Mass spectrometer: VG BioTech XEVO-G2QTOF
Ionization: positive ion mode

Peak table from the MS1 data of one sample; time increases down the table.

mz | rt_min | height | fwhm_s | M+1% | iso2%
182.959 | 9.17 | 1.6e2 | 3 | - | -
130.052 | 9.17 | 1.5e2 | 4 | - | -
200.200 | 9.18 | 3.6e2 | 2 | - | -
149.021 | 9.18 | 1.5e2 | 1 | - | -
141.960 | 9.19 | 1.6e2 | 2 | - | -
148.056 | 9.19 | 1.5e2 | 2 | - | -
195.995 | 9.19 | 1.4e2 | 1 | - | -
149.930 | 9.19 | 2.2e2 | 5 | - | -
223.991 | 9.19 | 2.1e2 | 2 | - | -
91.499 | 9.19 | 1.2e2 | 1 | - | -
141.985 | 9.19 | 2.7e2 | 5 | - | -
255.232 | 9.19 | 2.2e2 | 2 | - | -
284.915 | 9.19 | 1.5e2 | 2 | - | -
200.206 | 9.19 | 1.4e2 | 2 | - | -
256.912 | 9.20 | 1.3e2 | 2 | - | -
156.993 | 9.21 | 2.7e2 | 3 | - | -
85.076 | 9.21 | 1.2e2 | 3 | - | -
449.107 | 9.21 | 2.2e2 | 9 | - | -
156.989 | 9.21 | 1.8e2 | 4 | - | -
297.238 | 9.22 | 1.7e2 | 2 | - | -
200.202 | 9.22 | 1.6e2 | 2 | - | -
140.993 | 9.22 | 2.5e2 | 1 | - | -
110.019 | 9.22 | 2.4e2 | 3 | - | -
255.229 | 9.23 | 2.0e2 | 2 | - | -
140.996 | 9.24 | 3.5e2 | 8 | - | -
131.533 | 9.24 | 2.5e2 | 4 | - | -
143.958 | 9.24 | 1.8e2 | 2 | - | -
255.235 | 9.24 | 1.4e2 | 1 | - | -
281.243 | 9.24 | 1.3e2 | 4 | - | -
284.901 | 9.24 | 1.3e2 | 1 | - | -
91.505 | 9.25 | 3.2e2 | 4 | - | -
94.044 | 9.25 | 1.4e2 | 1 | - | -
147.930 | 9.25 | 2.0e2 | 1 | - | -
85.073 | 9.25 | 1.4e2 | 2 | - | -
102.128 | 9.25 | 1.3e2 | 1 | - | -
182.964 | 9.26 | 1.9e2 | 2 | - | -
169.978 | 9.26 | 1.5e2 | 2 | - | -
284.322 | 9.26 | 1.3e2 | 2 | - | -
131.535 | 9.27 | 3.0e2 | 2 | - | -
140.994 | 9.27 | 2.4e2 | 6 | - | -
156.992 | 9.27 | 2.1e2 | 3 | - | -
178.988 | 9.27 | 1.5e2 | 1 | - | -
112.519 | 9.28 | 3.8e2 | 3 | - | -
141.981 | 9.28 | 3.2e2 | 3 | - | -
158.962 | 9.28 | 2.5e2 | 1 | - | -
188.952 | 9.28 | 1.5e2 | 2 | - | -
279.234 | 9.28 | 2.8e2 | 6 | - | -
158.986 | 9.28 | 1.6e2 | 2 | - | -
115.963 | 9.28 | 1.5e2 | 3 | - | -
188.957 | 9.29 | 2.3e2 | 3 | - | -
160.983 | 9.29 | 1.8e2 | 4 | - | -
284.911 | 9.29 | 2.2e2 | 2 | - | -
297.240 | 9.29 | 2.0e2 | 6 | - | -
131.531 | 9.29 | 1.5e2 | 3 | - | -
121.067 | 9.29 | 1.2e2 | 4 | - | -
109.520 | 9.29 | 1.2e2 | 2 | - | -
255.231 | 9.29 | 3.2e2 | 3 | - | -
148.061 | 9.29 | 2.1e2 | 8 | - | -
99.511 | 9.29 | 1.4e2 | 6 | - | -
195.996 | 9.29 | 1.2e2 | 3 | - | -
149.934 | 9.30 | 1.8e2 | 3 | - | -
149.930 | 9.30 | 1.3e2 | 5 | - | -
188.960 | 9.31 | 2.5e2 | 4 | - | -
147.931 | 9.31 | 1.8e2 | 4 | - | -
140.999 | 9.31 | 1.3e2 | 5 | - | -
113.016 | 9.34 | 3.3e2 | 5 | - | -
256.912 | 9.34 | 1.7e2 | 3 | - | -
163.042 | 9.34 | 3.0e2 | 2 | - | -
520.341 | 9.34 | 2.0e2 | 4 | - | -
131.535 | 9.34 | 1.5e2 | 3 | - | -
223.989 | 9.34 | 2.6e2 | 7 | - | -
190.952 | 9.34 | 2.1e2 | 4 | - | -
110.016 | 9.34 | 1.3e2 | 1 | - | -
112.516 | 9.35 | 3.3e2 | 3 | - | -
223.985 | 9.35 | 2.8e2 | 1 | - | -
141.984 | 9.35 | 2.7e2 | 6 | - | -
326.377 | 9.35 | 2.4e2 | 3 | - | -
163.033 | 9.35 | 1.6e2 | 1 | - | -
148.059 | 9.36 | 2.2e2 | 2 | - | -
449.112 | 9.36 | 2.0e2 | 3 | - | -
114.015 | 9.36 | 1.7e2 | 5 | - | -
156.989 | 9.36 | 2.5e2 | 8 | - | -
281.241 | 9.36 | 1.9e2 | 2 | - | -
102.129 | 9.36 | 1.2e2 | 5 | - | -
130.054 | 9.37 | 1.9e2 | 1 | - | -
171.148 | 9.37 | 1.9e2 | 2 | - | -
251.136 | 9.37 | 1.3e2 | 2 | - | -
267.168 | 9.37 | 2.2e2 | 2 | - | -
112.518 | 9.38 | 3.2e2 | 5 | - | -
130.048 | 9.38 | 2.3e2 | 4 | - | -
160.095 | 9.38 | 1.4e2 | 3 | - | -
163.038 | 9.38 | 4.1e2 | 11 | - | -
190.959 | 9.38 | 3.1e2 | 2 | - | -
279.224 | 9.39 | 1.6e2 | 3 | - | -
140.995 | 9.39 | 2.2e2 | 6 | - | -
169.974 | 9.39 | 1.5e2 | 1 | - | -
188.954 | 9.40 | 1.6e2 | 3 | - | -
141.981 | 9.40 | 3.4e2 | 4 | - | -
449.105 | 9.40 | 3.3e2 | 2 | - | -
91.507 | 9.40 | 2.0e2 | 2 | - | -
182.960 | 9.40 | 1.5e2 | 2 | - | -
355.092 | 9.40 | 1.5e2 | 4 | - | -
101.071 | 9.40 | 1.7e2 | 4 | - | -
143.959 | 9.40 | 1.3e2 | 2 | - | -
188.961 | 9.41 | 1.9e2 | 2 | - | -
147.931 | 9.41 | 2.0e2 | 5 | - | -
284.910 | 9.41 | 1.9e2 | 3 | - | -
223.985 | 9.41 | 1.9e2 | 2 | - | -
121.066 | 9.41 | 1.3e2 | 3 | - | -
113.017 | 9.42 | 3.8e2 | 3 | - | -
251.142 | 9.42 | 1.4e2 | 2 | - | -
182.964 | 9.42 | 1.3e2 | 4 | - | -
94.043 | 9.42 | 1.4e2 | 2 | - | -
106.085 | 9.43 | 1.3e2 | 2 | - | -
279.231 | 9.43 | 3.4e2 | 2 | - | -
91.503 | 9.43 | 1.8e2 | 2 | - | -
130.051 | 9.44 | 1.9e2 | 2 | - | -
255.227 | 9.44 | 1.6e2 | 1 | - | -
112.520 | 9.45 | 3.3e2 | 2 | - | -
297.242 | 9.45 | 1.3e2 | 3 | - | -
158.962 | 9.46 | 2.5e2 | 9 | - | -
223.990 | 9.46 | 1.6e2 | 2 | - | -
279.227 | 9.46 | 2.1e2 | 2 | - | -
132.530 | 9.46 | 1.4e2 | 1 | - | -
190.960 | 9.46 | 1.4e2 | 2 | - | -
160.981 | 9.47 | 1.6e2 | 1 | - | -
449.114 | 9.47 | 2.0e2 | 2 | - | -
130.048 | 9.47 | 1.8e2 | 4 | - | -
255.229 | 9.48 | 3.4e2 | 3 | - | -
148.063 | 9.48 | 2.0e2 | 3 | - | -
92.003 | 9.48 | 1.2e2 | 2 | - | -
190.956 | 9.51 | 2.5e2 | 3 | - | -
284.910 | 9.51 | 2.1e2 | 5 | - | -
165.983 | 9.52 | 1.3e2 | 4 | - | -
381.075 | 9.52 | 1.2e2 | 4 | - | -
171.148 | 9.52 | 2.1e2 | 3 | - | -
113.017 | 9.52 | 2.8e2 | 4 | - | -
449.105 | 9.53 | 2.5e2 | 6 | - | -
149.930 | 9.53 | 1.9e2 | 2 | - | -
106.086 | 9.53 | 1.6e2 | 3 | - | -
176.089 | 9.53 | 1.6e2 | 5 | - | -
223.989 | 9.54 | 2.2e2 | 2 | - | -
158.985 | 9.54 | 1.6e2 | 3 | - | -
281.247 | 9.54 | 2.0e2 | 1 | - | -
110.020 | 9.54 | 1.8e2 | 2 | - | -
370.406 | 9.54 | 1.7e2 | 1 | 34 | -
91.505 | 9.54 | 1.7e2 | 2 | - | -
279.236 | 9.54 | 2.7e2 | 2 | - | -
140.997 | 9.54 | 2.6e2 | 4 | - | -
142.989 | 9.55 | 1.7e2 | 5 | - | -
91.501 | 9.55 | 3.1e2 | 2 | - | -
158.963 | 9.55 | 1.9e2 | 2 | - | -
178.993 | 9.55 | 1.5e2 | 5 | - | -
188.954 | 9.55 | 1.4e2 | 1 | - | -
255.231 | 9.56 | 2.6e2 | 3 | - | -
147.936 | 9.56 | 1.4e2 | 1 | - | -
110.019 | 9.56 | 1.8e2 | 1 | - | -
101.069 | 9.56 | 1.4e2 | 3 | - | -
163.033 | 9.57 | 1.6e2 | 2 | - | -
160.100 | 9.57 | 1.4e2 | 3 | - | -
243.885 | 9.57 | 1.6e2 | 4 | - | -
121.063 | 9.57 | 1.3e2 | 4 | - | -
279.230 | 9.58 | 3.0e2 | 5 | - | -
158.959 | 9.58 | 1.8e2 | 2 | - | -
94.045 | 9.58 | 1.8e2 | 5 | - | -
99.513 | 9.58 | 1.5e2 | 2 | - | -
297.246 | 9.58 | 1.2e2 | 3 | - | -
109.522 | 9.58 | 1.5e2 | 5 | - | -
140.993 | 9.58 | 3.0e2 | 3 | - | -
114.016 | 9.58 | 1.4e2 | 3 | - | -
449.109 | 9.59 | 1.8e2 | 2 | - | -
141.982 | 9.59 | 2.6e2 | 1 | - | -
195.996 | 9.59 | 1.7e2 | 3 | - | -
131.532 | 9.60 | 2.7e2 | 1 | - | -
284.908 | 9.60 | 2.0e2 | 1 | - | -
185.989 | 9.60 | 1.7e2 | 1 | - | -
171.146 | 9.60 | 1.6e2 | 1 | - | -
156.991 | 9.60 | 2.8e2 | 4 | - | -
223.988 | 9.60 | 2.2e2 | 3 | - | -
90.509 | 9.60 | 2.7e2 | 3 | - | -
188.955 | 9.60 | 2.0e2 | 3 | - | -
281.249 | 9.60 | 1.8e2 | 2 | - | -
140.997 | 9.61 | 2.8e2 | 7 | - | -
141.983 | 9.61 | 3.6e2 | 4 | - | -
85.076 | 9.61 | 1.5e2 | 2 | - | -
142.991 | 9.61 | 1.4e2 | 1 | - | -
160.097 | 9.62 | 1.3e2 | 2 | - | -
91.504 | 9.62 | 2.5e2 | 3 | - | -
154.967 | 9.62 | 1.4e2 | 3 | - | -
279.230 | 9.62 | 3.0e2 | 3 | - | -
158.963 | 9.63 | 1.7e2 | 4 | - | -
154.965 | 9.63 | 1.2e2 | 2 | - | -
281.244 | 9.63 | 2.2e2 | 2 | - | -
115.964 | 9.63 | 1.8e2 | 3 | - | -
176.090 | 9.63 | 1.4e2 | 4 | - | -
148.061 | 9.65 | 3.2e2 | 3 | - | -
297.240 | 9.65 | 1.7e2 | 2 | - | -
188.958 | 9.65 | 2.0e2 | 7 | - | -
147.933 | 9.65 | 1.4e2 | 4 | - | -
153.127 | 9.65 | 1.3e2 | 5 | - | -
